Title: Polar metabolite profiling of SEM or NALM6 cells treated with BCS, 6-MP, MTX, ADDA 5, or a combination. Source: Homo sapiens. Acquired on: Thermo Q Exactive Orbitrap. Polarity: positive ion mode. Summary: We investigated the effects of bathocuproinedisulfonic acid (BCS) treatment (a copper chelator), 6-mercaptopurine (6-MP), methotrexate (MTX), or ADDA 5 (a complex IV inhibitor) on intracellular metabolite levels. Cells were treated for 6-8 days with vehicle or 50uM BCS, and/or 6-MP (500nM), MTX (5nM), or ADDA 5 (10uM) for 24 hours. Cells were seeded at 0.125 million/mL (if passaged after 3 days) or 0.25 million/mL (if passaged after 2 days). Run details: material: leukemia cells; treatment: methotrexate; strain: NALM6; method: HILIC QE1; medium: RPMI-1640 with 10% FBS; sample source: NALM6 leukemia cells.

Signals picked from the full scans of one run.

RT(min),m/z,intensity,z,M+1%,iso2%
3.58,153.077,8.6e5,-,-,-
3.58,82.052,6.1e5,-,-,-
3.58,324.016,3.7e5,-,-,-
3.58,112.087,1.8e5,-,-,-
3.58,197.103,1.3e5,-,-,-
3.58,147.055,1.2e5,-,-,-
3.58,161.082,1.1e5,-,-,-
3.61,139.074,4.3e5,-,-,-
3.61,540.036,2.4e5,-,-,-
3.61,227.048,2.4e5,-,-,-
3.61,367.058,2.1e5,-,-,-
3.61,359.054,1.8e5,-,-,-
3.61,259.128,1.8e5,-,-,-
3.61,484.253,1.5e5,-,-,-
3.61,345.129,1.3e5,-,-,-
3.61,258.060,1.2e5,-,-,-
3.61,124.101,1.2e5,-,-,-
3.61,431.075,1.1e5,-,-,-
3.61,200.183,1.1e5,-,-,-
3.61,396.961,1.0e5,-,-,-
3.63,140.034,6.8e5,-,-,-
3.63,315.118,5.7e5,-,-,-
3.63,241.154,5.2e5,-,-,-
3.63,155.045,5.0e5,-,-,-
3.63,154.049,4.8e5,-,-,-
3.63,251.102,1.9e5,-,-,-
3.63,424.026,1.5e5,-,-,-
3.63,153.042,1.3e5,-,-,-
3.63,233.078,8.1e4,-,-,-
3.66,150.112,1.2e5,-,-,-
3.69,114.055,3.8e5,-,-,-
3.69,334.113,1.9e5,-,-,-
3.69,354.119,1.2e5,-,-,-
3.69,200.102,1.0e5,-,-,-
3.71,184.071,5.8e5,-,-,-
3.71,237.086,3.2e5,-,-,-
3.71,303.070,2.8e5,-,-,-
3.71,229.154,1.5e5,-,-,-
3.71,176.055,1.2e5,-,-,-
3.71,180.076,9.7e4,-,-,-
3.71,170.044,9.5e4,-,-,-
3.71,284.123,9.2e4,-,-,-
3.74,139.050,6.9e5,-,-,-
3.74,243.060,5.2e5,-,-,-
3.74,290.122,1.4e5,-,-,-
3.74,251.185,1.3e5,-,-,-
3.74,371.108,1.1e5,-,-,-
3.74,356.167,9.6e4,-,-,-
3.77,420.956,1.8e5,-,-,-
3.77,103.054,1.8e5,-,-,-
3.77,191.066,1.3e5,-,-,-
3.77,664.455,1.2e5,-,-,-
3.77,120.082,1.0e5,-,-,-
3.79,217.081,6.4e5,-,-,-
3.79,86.060,4.4e5,-,-,-
3.79,281.099,3.9e5,-,-,-
3.79,286.091,3.4e5,-,-,-
3.79,173.055,1.4e5,-,-,-
3.79,158.089,1.4e5,-,-,-
3.79,187.107,1.2e5,-,-,-
3.79,446.111,1.2e5,-,-,-
3.79,301.089,1.1e5,-,-,-
3.79,311.087,1.1e5,-,-,-
3.79,184.108,9.3e4,-,-,-
3.82,284.069,7.8e5,-,-,-
3.82,140.081,6.6e5,-,-,-
3.82,137.058,4.6e5,-,-,-
3.82,163.097,4.4e5,-,-,-
3.82,199.071,4.0e5,-,-,-
3.82,241.081,3.3e5,-,-,-
3.82,187.071,3.3e5,-,-,-
3.82,146.081,3.0e5,-,-,-
3.82,118.065,2.4e5,-,-,-
3.82,146.117,1.6e5,-,-,-
3.82,167.045,1.4e5,-,-,-
3.82,119.035,1.4e5,-,-,-
3.82,283.092,1.3e5,-,-,-
3.82,448.232,1.1e5,-,-,-
3.82,747.571,1.0e5,-,-,-
3.82,208.071,1.0e5,-,-,-
3.82,171.102,9.4e4,-,-,-
3.82,137.034,9.4e4,-,-,-
3.82,435.938,7.8e4,-,-,-
3.85,130.049,5.4e5,-,-,-
3.85,259.092,2.5e5,-,-,-
3.85,147.091,1.1e5,-,-,-
3.85,221.091,9.7e4,-,-,-
3.85,254.084,9.0e4,-,-,-
3.85,200.164,8.0e4,-,-,-
3.87,111.081,5.1e5,-,-,-
3.87,127.039,1.5e5,-,-,-
3.87,150.127,1.4e5,-,-,-
3.87,160.060,1.0e5,-,-,-
3.90,198.076,9.3e5,1,12,-
3.90,114.066,6.5e5,-,-,-
3.90,380.984,3.9e5,-,-,-
3.90,610.982,2.4e5,-,-,-
3.90,362.973,2.2e5,-,-,-
3.90,398.010,1.7e5,-,-,-
3.90,429.016,1.5e5,-,-,-
3.90,346.978,1.5e5,-,-,-
3.90,149.059,1.5e5,-,-,-
3.90,566.994,1.1e5,-,-,-
3.93,455.032,3.4e5,-,-,-
3.93,76.039,1.4e5,-,-,-
3.93,628.993,1.4e5,-,-,-
3.93,135.101,9.5e4,-,-,-
3.93,199.116,9.3e4,-,-,-
3.95,162.076,3.4e5,-,-,-
3.95,377.984,2.7e5,-,-,-
3.95,424.026,2.2e5,-,-,-
3.95,243.023,2.2e5,-,-,-
3.95,152.107,1.7e5,-,-,-
3.95,209.055,1.5e5,-,-,-
3.95,255.097,1.5e5,-,-,-
3.95,135.055,1.5e5,-,-,-
3.95,442.036,9.1e4,-,-,-
3.95,84.509,6.8e4,-,-,-
3.98,162.054,5.9e5,-,-,-
3.98,128.101,4.7e5,-,-,-
3.98,212.102,1.5e5,-,-,-
3.98,317.097,1.1e5,-,-,-
3.98,169.097,9.7e4,-,-,-
4.01,283.078,2.3e5,-,-,-
4.01,502.242,1.7e5,-,-,-
4.01,229.199,1.5e5,-,-,-
4.01,338.341,1.5e5,-,-,-
4.01,290.240,1.3e5,-,-,-
4.01,387.103,1.2e5,-,-,-
4.01,148.087,8.7e4,-,-,-
4.03,112.039,5.0e5,-,-,-
4.03,291.118,4.1e5,-,-,-
4.03,273.119,3.3e5,-,-,-
4.03,282.115,1.0e5,-,-,-
4.03,201.050,1.0e5,-,-,-
4.03,172.141,8.8e4,-,-,-
4.06,81.017,1.1e5,-,-,-
4.06,193.158,8.8e4,-,-,-
4.06,282.132,8.5e4,-,-,-
4.09,165.065,7.7e5,-,-,-
4.09,254.124,3.1e5,-,-,-
4.09,117.065,9.6e4,-,-,-
4.09,124.071,9.6e4,-,-,-
4.09,356.108,8.7e4,-,-,-
4.09,212.164,8.2e4,-,-,-
4.11,309.064,8.8e4,-,-,-
4.14,166.049,5.4e5,-,-,-
4.14,367.059,2.0e5,-,-,-
4.14,124.077,1.8e5,-,-,-
4.14,413.968,1.4e5,-,-,-
4.14,161.082,1.3e5,-,-,-
4.14,102.091,1.1e5,-,-,-
4.14,791.965,1.1e5,-,-,-
4.14,681.481,9.8e4,-,-,-
4.14,813.617,8.7e4,-,-,-
4.14,169.014,8.0e4,-,-,-
4.16,241.063,4.3e5,-,-,-
4.16,72.068,4.0e5,-,-,-
4.16,85.076,1.5e5,-,-,-
4.16,136.112,1.4e5,-,-,-
4.16,108.044,1.2e5,-,-,-
4.16,237.163,1.0e5,-,-,-
4.16,172.133,9.9e4,-,-,-
4.16,336.325,9.2e4,-,-,-
4.16,113.034,9.2e4,-,-,-
4.19,272.076,1.4e5,-,-,-
4.22,226.070,1.9e5,-,-,-
4.22,274.103,1.4e5,-,-,-
4.22,201.077,1.4e5,-,-,-
4.24,256.092,4.7e5,-,-,-
4.24,244.081,4.5e5,-,-,-
4.24,185.055,3.4e5,-,-,-
4.24,202.084,1.6e5,-,-,-
4.24,452.021,1.4e5,-,-,-
4.24,158.064,1.4e5,-,-,-
4.24,247.093,1.3e5,-,-,-
4.24,401.984,1.2e5,-,-,-
4.24,211.169,1.0e5,-,-,-
4.24,152.058,9.4e4,-,-,-
4.24,164.143,9.2e4,-,-,-
4.24,139.086,8.5e4,-,-,-
4.24,794.603,8.4e4,-,-,-
4.27,202.094,2.1e5,-,-,-
4.27,159.157,1.2e5,-,-,-
4.27,158.081,8.0e4,-,-,-
4.30,186.066,1.8e5,-,-,-
4.30,280.100,1.1e5,-,-,-
4.30,81.017,6.5e4,-,-,-
4.32,186.095,7.2e5,-,-,-
4.32,124.063,4.8e5,-,-,-
4.32,158.044,3.2e5,-,-,-
4.32,544.031,1.9e5,-,-,-
4.32,89.997,1.8e5,-,-,-
4.32,330.081,1.7e5,-,-,-
4.32,335.105,1.0e5,-,-,-
4.32,164.081,7.2e4,-,-,-
4.35,122.060,6.9e5,-,-,-
4.35,379.976,3.7e5,-,-,-
4.35,413.982,3.6e5,-,-,-
4.35,204.122,2.7e5,-,-,-
